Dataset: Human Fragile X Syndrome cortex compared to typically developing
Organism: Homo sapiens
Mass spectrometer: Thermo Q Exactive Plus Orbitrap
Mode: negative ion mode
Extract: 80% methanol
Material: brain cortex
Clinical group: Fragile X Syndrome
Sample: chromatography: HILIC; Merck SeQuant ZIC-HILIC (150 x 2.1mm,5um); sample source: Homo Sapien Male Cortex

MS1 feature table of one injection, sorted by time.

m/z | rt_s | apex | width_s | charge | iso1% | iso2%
137.035 | 266 | 1.4e5 | 19 | - | - | -
488.189 | 266 | 3.6e4 | 19 | 1 | 28 | -
195.033 | 268 | 1.1e5 | 20 | - | - | -
175.024 | 269 | 3.4e4 | 9 | - | - | -
202.073 | 269 | 3.3e4 | 20 | - | - | -
115.075 | 270 | 2.2e5 | 9 | - | - | -
71.012 | 270 | 2.1e5 | 7 | - | - | -
108.055 | 270 | 3.9e4 | 19 | - | - | -
123.901 | 270 | 3.4e4 | 50 | - | - | -
392.069 | 270 | 3.2e4 | 36 | - | - | -
240.085 | 272 | 2.0e5 | 38 | 1 | 11 | -
73.028 | 272 | 1.4e5 | 26 | - | - | -
218.092 | 272 | 1.1e5 | 37 | - | - | -
459.197 | 272 | 5.7e4 | 29 | - | - | -
444.204 | 272 | 4.6e4 | 23 | - | - | -
74.989 | 272 | 3.8e4 | 10 | - | - | -
199.097 | 272 | 3.4e4 | 40 | - | - | -
438.218 | 272 | 1.4e5 | 31 | - | - | -
147.044 | 273 | 1.1e5 | 10 | - | - | -
262.067 | 273 | 5.4e4 | 37 | - | - | -
96.008 | 273 | 3.3e4 | 35 | - | - | -
113.054 | 275 | 2.4e5 | 16 | - | - | -
91.029 | 275 | 2.1e5 | 16 | - | - | -
148.051 | 275 | 1.6e5 | 10 | - | - | -
281.099 | 275 | 1.1e5 | 35 | - | - | -
172.062 | 275 | 7.1e4 | 7 | - | - | -
219.101 | 275 | 7.0e4 | 30 | - | - | -
95.024 | 275 | 5.1e4 | 27 | - | - | -
177.077 | 275 | 4.5e4 | 32 | - | - | -
155.001 | 275 | 4.1e4 | 20 | - | - | -
133.040 | 275 | 4.0e4 | 9 | - | - | -
165.077 | 275 | 4.0e4 | 6 | - | - | -
97.039 | 275 | 4.0e4 | 20 | - | - | -
99.019 | 275 | 3.8e4 | 6 | - | - | -
200.094 | 275 | 3.5e4 | 6 | - | - | -
201.077 | 275 | 3.2e4 | 16 | - | - | -
445.200 | 275 | 1.6e5 | 32 | - | - | -
244.100 | 276 | 7.5e4 | 33 | - | - | -
146.081 | 278 | 2.8e5 | 39 | - | - | -
133.049 | 278 | 7.9e4 | 20 | - | - | -
